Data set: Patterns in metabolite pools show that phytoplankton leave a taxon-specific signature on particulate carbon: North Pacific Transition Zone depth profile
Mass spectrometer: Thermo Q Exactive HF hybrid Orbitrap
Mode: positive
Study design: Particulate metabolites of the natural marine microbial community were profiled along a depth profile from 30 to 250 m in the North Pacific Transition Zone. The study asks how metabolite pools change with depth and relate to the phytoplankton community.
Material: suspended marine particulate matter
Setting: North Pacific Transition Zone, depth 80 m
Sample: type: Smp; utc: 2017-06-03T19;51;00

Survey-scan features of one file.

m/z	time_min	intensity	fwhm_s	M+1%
117.066	13.05	1.2e6	4	-
90.092	13.05	1.1e6	23	-
89.071	13.05	9.1e5	4	-
113.071	13.05	9.1e5	4	-
127.087	13.05	8.5e5	4	-
125.071	13.05	8.4e5	138	-
99.056	13.05	8.2e5	5	-
142.098	13.05	8.2e5	5	-
140.082	13.05	8.0e5	4	-
88.076	13.05	7.0e5	180	-
128.082	13.05	7.0e5	4	-
113.108	13.05	6.8e5	4	-
75.056	13.05	6.7e5	4	-
145.097	13.05	5.9e5	5	-
110.072	13.05	5.7e5	14	-
131.082	13.05	5.6e5	4	-
109.076	13.05	5.5e5	4	-
194.118	13.05	5.5e5	210	22
154.098	13.05	5.4e5	4	-
144.113	13.05	5.3e5	5	-
122.072	13.05	4.2e5	4	-
168.113	13.05	4.2e5	4	-
69.045	13.05	4.1e5	4	-
138.103	13.05	3.9e5	4	-
125.107	13.05	3.5e5	5	-
84.056	13.05	3.4e5	4	-
138.027	13.05	3.2e5	203	14
143.082	13.05	3.2e5	4	-
129.066	13.05	3.2e5	4	-
76.076	13.05	3.2e5	7	-
152.118	13.05	3.1e5	7	-
151.098	13.05	2.8e5	4	-
70.066	13.05	2.6e5	4	-
167.093	13.05	2.6e5	4	-
227.081	13.20	6.0e5	7	11
61.040	13.26	9.7e5	15	-
312.040	13.32	3.3e5	91	-
165.071	13.43	8.0e5	205	-
199.041	13.49	1.7e6	200	-
269.010	13.49	6.6e5	200	-
